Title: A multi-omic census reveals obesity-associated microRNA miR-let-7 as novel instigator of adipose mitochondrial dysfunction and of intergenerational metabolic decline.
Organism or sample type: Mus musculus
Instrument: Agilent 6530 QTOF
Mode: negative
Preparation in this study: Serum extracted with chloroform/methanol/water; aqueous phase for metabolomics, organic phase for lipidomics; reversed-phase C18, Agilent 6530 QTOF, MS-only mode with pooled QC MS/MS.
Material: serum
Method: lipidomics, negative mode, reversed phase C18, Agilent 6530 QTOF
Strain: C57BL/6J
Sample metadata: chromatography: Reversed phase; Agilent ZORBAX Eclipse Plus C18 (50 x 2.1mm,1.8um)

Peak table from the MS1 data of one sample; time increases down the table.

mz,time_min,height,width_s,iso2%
423.325,4.13,2.7e3,6,-
160.973,4.13,1.3e3,69,-
686.517,4.14,1.8e3,7,-
374.991,4.14,1.8e3,56,-
788.521,4.15,1.9e3,8,-
294.176,4.15,1.3e3,7,-
1103.527,4.15,3.1e3,6,-
154.998,4.15,1.9e3,9,-
217.116,4.15,1.9e3,4,-
1119.494,4.15,1.7e3,6,-
918.610,4.15,1.6e3,8,-
441.252,4.15,1.5e3,17,-
283.034,4.15,1.3e3,12,-
378.094,4.15,1.2e3,3,-
963.526,4.15,1.2e3,7,-
155.025,4.15,1.1e3,3,-
397.329,4.16,2.3e3,28,-
397.224,4.16,2.2e3,34,-
423.143,4.16,1.8e3,32,-
340.120,4.16,1.7e3,11,-
1185.531,4.16,1.5e3,6,-
942.526,4.16,1.2e3,3,-
1037.491,4.17,2.2e3,5,-
1225.741,4.17,2.0e3,5,35
1015.509,4.17,1.7e3,6,-
521.382,4.17,1.5e3,5,-
1201.497,4.17,1.2e3,7,-
381.228,4.17,1.1e3,22,-
225.004,4.18,1.9e3,4,-
718.544,4.18,1.6e3,6,-
448.176,4.18,1.1e3,21,-
311.166,4.19,1.6e3,28,-
795.516,4.19,1.1e3,13,-
1023.534,4.19,1.1e3,12,-
337.228,4.19,2.1e3,34,-
403.116,4.19,1.3e3,12,-
684.484,4.19,1.2e3,7,-
179.055,4.21,1.9e3,39,-
819.518,4.21,1.6e3,9,-
297.083,4.21,1.1e3,17,-
917.542,4.21,1.1e3,3,-
323.292,4.22,1.5e3,6,-
300.009,4.23,1.2e3,4,-
160.056,4.23,1.1e3,3,-
941.535,4.24,2.9e3,16,-
1001.609,4.24,2.8e3,6,40
373.006,4.24,1.8e3,5,-
171.092,4.24,1.2e3,6,-
462.366,4.24,2.0e3,7,-
378.097,4.24,1.3e3,27,-
950.611,4.24,1.2e3,6,-
225.004,4.25,1.8e3,6,-
397.224,4.26,1.7e3,14,-
942.539,4.27,1.7e3,14,-
134.043,4.27,1.1e3,22,-
441.255,4.28,1.5e3,7,-
383.340,4.28,1.2e3,10,-
269.085,4.28,1.2e3,7,-
889.625,4.29,2.8e3,7,21
907.535,4.29,2.0e3,6,48
1129.535,4.29,1.2e3,7,-
283.030,4.29,1.2e3,9,-
1047.551,4.29,1.6e3,2,-
1129.548,4.29,1.2e3,5,-
966.540,4.30,3.0e3,6,-
862.548,4.30,1.7e3,11,-
829.564,4.30,1.5e3,8,-
195.081,4.30,1.4e3,8,-
613.480,4.31,1.7e3,6,-
827.507,4.31,1.5e3,6,-
482.150,4.31,1.3e3,30,-
300.009,4.31,1.3e3,5,-
911.571,4.31,1.1e3,4,-
403.122,4.31,1.1e3,7,-
401.133,4.32,1.7e3,16,-
283.036,4.32,1.5e3,6,-
712.532,4.32,1.1e3,7,-
495.359,4.33,1.4e3,3,-
417.034,4.33,1.1e3,56,-
499.169,4.34,2.9e3,77,-
495.366,4.34,1.4e3,5,-
688.455,4.34,1.1e3,5,-
1063.687,4.34,2.3e3,6,35
769.503,4.34,1.9e3,5,-
779.583,4.34,1.3e3,7,-
467.304,4.35,1.3e3,10,-
455.006,4.35,1.2e3,4,-
154.998,4.36,1.7e3,12,-
221.004,4.36,1.4e3,5,-
628.495,4.37,2.0e3,8,-
617.497,4.37,1.9e3,6,-
195.080,4.38,1.3e3,5,-
101.002,4.39,2.1e3,8,-
226.977,4.39,1.1e3,16,-
358.992,4.39,1.2e3,4,-
917.537,4.40,1.8e3,5,-
362.978,4.40,1.1e3,14,-
225.001,4.41,1.9e3,11,-
482.148,4.41,1.3e3,17,-
620.999,4.42,1.6e3,78,-
300.008,4.42,1.2e3,2,-
520.907,4.42,1.1e3,3,-
867.539,4.43,1.7e3,4,-
953.539,4.43,1.4e3,7,-
223.138,4.44,1.6e3,3,-
772.524,4.44,1.6e3,7,-
742.535,4.44,2.1e3,6,-
121.030,4.44,1.9e3,71,-
401.136,4.44,1.2e3,6,-
233.027,4.45,2.0e3,43,-
721.500,4.45,1.8e3,5,25
219.002,4.45,1.2e3,8,-
475.297,4.45,1.1e3,7,-
766.537,4.46,1.6e3,10,-
773.529,4.46,1.5e3,6,-
767.531,4.46,1.4e3,10,-
134.045,4.46,1.1e3,12,-
358.999,4.47,1.3e3,5,-
557.451,4.47,1.1e3,8,-
462.364,4.47,1.1e3,5,-
224.022,4.48,2.5e3,3,-
795.552,4.48,2.5e3,5,-
822.591,4.48,2.4e3,6,-
771.528,4.48,2.4e3,4,-
813.542,4.48,1.2e3,5,-
403.121,4.48,1.2e3,8,-
423.145,4.48,1.6e3,5,-
373.008,4.49,2.0e3,23,-
101.000,4.49,1.6e3,5,-
423.139,4.49,1.6e3,12,-
688.453,4.49,1.5e3,8,-
704.449,4.49,1.2e3,7,-
226.977,4.49,1.2e3,9,-
220.998,4.49,1.2e3,2,-
358.995,4.50,1.3e3,9,-
195.083,4.51,1.5e3,9,-
913.583,4.53,2.4e3,6,-
113.070,4.53,2.8e3,11,-
1426.842,4.53,1.8e3,6,47
456.994,4.53,1.4e3,13,-
455.011,4.53,1.2e3,26,-
291.005,4.54,2.5e3,28,-
101.002,4.54,2.0e3,8,-
285.179,4.54,1.5e3,51,-
870.549,4.55,1.9e3,7,-
869.550,4.55,1.2e3,9,-
447.029,4.56,1.3e3,9,-
203.028,4.56,1.3e3,7,-
291.198,4.57,1.8e3,4,-
197.047,4.58,2.1e3,50,-
253.031,4.58,1.7e3,5,-
283.031,4.58,1.5e3,7,-
837.552,4.58,1.1e3,10,-
417.031,4.58,1.1e3,9,-
422.132,4.58,2.2e3,18,-
411.345,4.58,1.2e3,36,-
160.059,4.58,1.2e3,10,-
664.420,4.58,1.1e3,6,-
171.093,4.59,1.6e3,8,-
223.140,4.59,1.6e3,2,-
209.003,4.59,1.6e3,32,-
555.437,4.59,1.5e3,16,-
1083.576,4.59,1.4e3,7,-
688.535,4.59,1.3e3,3,-
1165.578,4.59,1.2e3,5,-
171.132,4.59,1.1e3,10,-
1452.858,4.60,3.1e3,6,38
812.543,4.60,3.0e3,7,-
1007.590,4.60,2.7e3,6,-
919.569,4.60,2.1e3,6,-
179.054,4.60,2.1e3,22,-
335.031,4.60,1.8e3,13,-
1089.596,4.60,1.4e3,6,-
983.008,4.60,1.2e3,32,-
219.002,4.60,1.1e3,10,-
375.176,4.61,2.0e3,9,-
1001.575,4.61,1.7e3,6,39
195.079,4.61,1.5e3,6,-
829.528,4.61,1.3e3,5,-
195.990,4.61,1.2e3,5,-
172.027,4.61,1.1e3,5,-
737.534,4.62,2.4e3,6,51
687.540,4.63,2.7e3,6,-
461.360,4.63,2.7e3,6,-
225.004,4.63,2.0e3,7,-
154.998,4.63,1.8e3,7,-
121.028,4.63,1.7e3,6,-
1330.067,4.63,1.5e3,4,48
300.006,4.63,1.5e3,12,-
774.528,4.63,1.3e3,4,-
513.332,4.63,1.3e3,6,-
949.490,4.63,1.2e3,5,-
860.594,4.63,1.8e3,3,-
1025.552,4.63,1.7e3,6,-
744.557,4.64,1.9e3,6,-
684.539,4.64,1.8e3,4,-
1256.006,4.64,1.8e3,4,-
441.253,4.64,1.2e3,4,-
867.505,4.64,1.2e3,3,-
521.383,4.64,1.1e3,5,-
